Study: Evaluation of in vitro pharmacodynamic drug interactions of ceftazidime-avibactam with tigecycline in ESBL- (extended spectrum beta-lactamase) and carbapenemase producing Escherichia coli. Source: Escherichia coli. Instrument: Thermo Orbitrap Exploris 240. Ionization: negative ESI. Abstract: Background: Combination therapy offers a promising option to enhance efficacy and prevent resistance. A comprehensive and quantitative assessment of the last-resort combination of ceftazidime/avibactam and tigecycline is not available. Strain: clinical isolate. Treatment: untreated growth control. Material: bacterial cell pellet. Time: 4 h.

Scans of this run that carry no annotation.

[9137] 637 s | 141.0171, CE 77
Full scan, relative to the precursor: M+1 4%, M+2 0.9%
59.0139 100

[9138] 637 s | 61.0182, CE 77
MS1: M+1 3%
61.0182 100

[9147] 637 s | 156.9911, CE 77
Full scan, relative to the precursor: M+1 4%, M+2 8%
42.2542 5
44.8965 6
49.2822 5
59.0140 100
72.1732 7
103.0595 6

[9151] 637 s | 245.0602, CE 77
50.2708 20
61.9886 50
97.2155 17
97.7660 20
160.0829 100

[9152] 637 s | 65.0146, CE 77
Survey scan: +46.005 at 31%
64.3125 6
65.0147 100

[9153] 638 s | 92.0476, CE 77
48.7901 17
65.0148 28
92.0477 100

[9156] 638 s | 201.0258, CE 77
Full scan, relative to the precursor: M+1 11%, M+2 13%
59.0140 100
99.4987 4
201.0257 8

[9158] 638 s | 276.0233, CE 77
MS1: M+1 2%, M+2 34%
98.0624 25
168.9939 83
171.0096 100
185.0255 48
197.0001 42
229.0138 41

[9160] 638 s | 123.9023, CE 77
45.2701 8
49.6117 8
94.0298 8
94.3317 7
101.9732 8
123.9020 100

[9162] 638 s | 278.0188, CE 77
126.8461 56
170.9900 77
173.0059 100
198.9917 55

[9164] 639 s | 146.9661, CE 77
61.9885 100

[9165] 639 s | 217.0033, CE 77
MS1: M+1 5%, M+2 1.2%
59.0140 100
107.1438 4
174.9921 25
217.0036 6

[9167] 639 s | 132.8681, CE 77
40.2062 4
45.0947 3
53.1110 4
132.8682 100

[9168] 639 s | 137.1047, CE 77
54.0044 10
93.0463 10
94.9812 13
137.1049 100

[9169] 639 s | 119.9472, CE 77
42.8660 10
45.6543 9
49.9922 9
52.2545 9
61.9885 100
86.6748 11
95.6943 9

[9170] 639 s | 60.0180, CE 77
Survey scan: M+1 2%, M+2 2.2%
60.0173 100

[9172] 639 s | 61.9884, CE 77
45.9935 6
61.9885 100

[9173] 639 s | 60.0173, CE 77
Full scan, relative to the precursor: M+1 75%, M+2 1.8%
60.0173 100

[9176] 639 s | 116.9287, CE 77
73.0297 6
99.9260 37
103.1184 3
116.9288 100

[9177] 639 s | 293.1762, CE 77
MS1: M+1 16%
220.1473 44
221.1549 100
236.1054 52
274.8816 18

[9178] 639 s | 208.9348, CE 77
48.8502 100
93.6620 85

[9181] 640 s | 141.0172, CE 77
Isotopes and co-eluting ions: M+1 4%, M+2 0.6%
59.0139 100

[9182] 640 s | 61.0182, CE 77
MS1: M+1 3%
61.0182 100

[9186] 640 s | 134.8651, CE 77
81.0915 4
83.8675 5
99.9262 14
134.8657 100

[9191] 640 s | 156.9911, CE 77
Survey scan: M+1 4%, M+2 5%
54.1533 4
59.0140 100
61.8343 5
123.6675 4
142.7922 4

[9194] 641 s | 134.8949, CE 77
48.9415 5
99.9262 14
134.8948 100

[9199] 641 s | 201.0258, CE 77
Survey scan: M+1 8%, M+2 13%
59.0140 100
157.0359 5
201.0244 8

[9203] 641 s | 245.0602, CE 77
61.9885 78
80.9455 19
135.0118 24
160.0829 100

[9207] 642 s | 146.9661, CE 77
45.9935 4
61.9885 100

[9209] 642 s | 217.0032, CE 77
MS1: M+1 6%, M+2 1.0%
59.0139 100
68.4995 4
163.5128 4
174.9930 35
217.0035 5

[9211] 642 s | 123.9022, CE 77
54.5592 7
66.3131 7
100.5254 6
123.9023 100

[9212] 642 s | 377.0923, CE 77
50.4217 79
51.4772 68
52.2708 68
61.7786 60
72.4393 61
74.2671 78
160.0823 100
175.8644 71

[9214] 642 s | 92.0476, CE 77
42.1511 19
65.0146 44
82.1671 22
92.0477 100

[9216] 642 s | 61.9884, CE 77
45.9936 7
61.9885 100

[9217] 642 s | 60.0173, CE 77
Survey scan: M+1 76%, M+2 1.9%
60.0173 100

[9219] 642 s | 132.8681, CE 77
45.7313 4
49.3872 4
54.9079 5
56.6326 4
57.3191 4
132.8681 100

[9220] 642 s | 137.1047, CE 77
76.9705 10
137.1048 100

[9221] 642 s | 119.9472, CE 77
51.3801 9
54.4868 10
61.9885 100
107.5229 9

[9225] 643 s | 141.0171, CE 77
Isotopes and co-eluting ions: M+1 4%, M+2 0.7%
59.0139 100

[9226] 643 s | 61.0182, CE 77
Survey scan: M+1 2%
61.0182 100

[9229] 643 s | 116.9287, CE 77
59.0137 3
73.0295 3
83.9119 3
99.9259 37
116.9288 100

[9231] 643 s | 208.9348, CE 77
50.8230 96
71.3175 95
185.2687 100

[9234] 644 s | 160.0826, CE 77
70.0403 6
74.0164 7
75.0239 5
84.0515 7
98.0629 41
113.0738 6
115.0896 20
117.9022 5
117.9292 6
143.0564 32
160.0825 100

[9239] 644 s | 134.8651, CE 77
68.7223 4
94.1922 4
94.2382 4
99.9262 13
134.8657 100

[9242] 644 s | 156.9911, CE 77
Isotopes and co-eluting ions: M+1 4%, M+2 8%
59.0139 100
88.9124 4

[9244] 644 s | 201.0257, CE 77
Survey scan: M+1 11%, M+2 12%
59.0140 100
157.0360 5

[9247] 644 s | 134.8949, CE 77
67.8800 4
73.9554 4
99.9261 15
134.8947 100

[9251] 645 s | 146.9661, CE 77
61.9885 100

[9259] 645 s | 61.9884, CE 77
45.9935 6
61.9885 100

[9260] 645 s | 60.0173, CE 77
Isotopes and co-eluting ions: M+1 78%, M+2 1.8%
60.0174 100

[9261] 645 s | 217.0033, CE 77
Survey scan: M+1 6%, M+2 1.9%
59.0139 100
79.7084 5
80.2068 4
94.2250 4
114.7625 4
116.7875 5
138.7980 4
174.9935 27
217.0030 6

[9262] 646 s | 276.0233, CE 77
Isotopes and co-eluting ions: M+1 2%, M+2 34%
98.0631 32
111.9495 20
145.0335 22
168.9938 90
171.0092 100
185.0251 36
196.9995 29
226.9990 33
229.0148 43

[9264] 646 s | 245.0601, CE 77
61.9884 48
75.0647 22
160.0835 100
174.8653 27

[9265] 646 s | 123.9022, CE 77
56.8475 6
57.9229 6
92.6251 7
94.0302 9
106.3775 7
123.9023 100

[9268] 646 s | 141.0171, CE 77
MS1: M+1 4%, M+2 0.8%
59.0139 100

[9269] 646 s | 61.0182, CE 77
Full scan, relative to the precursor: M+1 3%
61.0182 100

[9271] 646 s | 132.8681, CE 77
77.9633 4
132.8682 100

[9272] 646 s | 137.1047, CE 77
50.0584 10
93.0464 12
137.1049 100

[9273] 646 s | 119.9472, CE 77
40.1223 9
47.4831 10
61.2177 10
61.9886 100
73.1724 10
78.4401 11
86.3496 9
90.5818 10
94.5750 14

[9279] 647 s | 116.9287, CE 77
43.9143 3
86.0038 3
99.9260 39
116.9288 100

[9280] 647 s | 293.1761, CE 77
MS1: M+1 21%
75.9894 10
192.1163 12
211.8585 10
214.0662 10
220.1481 52
221.1557 100
236.1060 62
255.9639 9

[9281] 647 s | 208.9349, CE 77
55.1783 72
92.5429 74
204.0746 100

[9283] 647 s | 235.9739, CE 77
59.0140 100
80.6782 32
82.6774 30
83.3246 28
102.1361 34
106.2129 30
226.1954 31

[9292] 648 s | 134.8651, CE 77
58.9996 4
99.9256 18
134.8659 100

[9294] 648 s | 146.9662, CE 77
61.9885 100

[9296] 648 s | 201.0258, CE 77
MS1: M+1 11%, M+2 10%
59.0140 100
157.0356 9
201.0266 5

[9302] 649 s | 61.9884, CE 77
45.9935 6
61.9885 100

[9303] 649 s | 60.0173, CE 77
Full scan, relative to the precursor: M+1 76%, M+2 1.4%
60.0173 100

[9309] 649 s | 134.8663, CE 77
73.0528 4
99.9260 14
104.8906 4
134.8657 100

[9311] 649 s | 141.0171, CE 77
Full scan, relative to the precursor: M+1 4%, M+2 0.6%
59.0139 100

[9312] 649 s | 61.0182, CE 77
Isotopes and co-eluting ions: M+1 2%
61.0182 100

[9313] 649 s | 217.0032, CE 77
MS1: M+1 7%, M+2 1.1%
59.0140 100
160.9411 4
174.9927 28
217.0037 12

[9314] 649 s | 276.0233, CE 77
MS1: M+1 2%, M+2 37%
81.0386 18
93.8661 15
111.9489 18
168.9925 100
171.0095 69
185.0245 43
187.0040 20
196.9996 37
229.0145 40

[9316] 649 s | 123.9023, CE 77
40.0409 6
53.0204 6
59.0089 6
123.9023 100
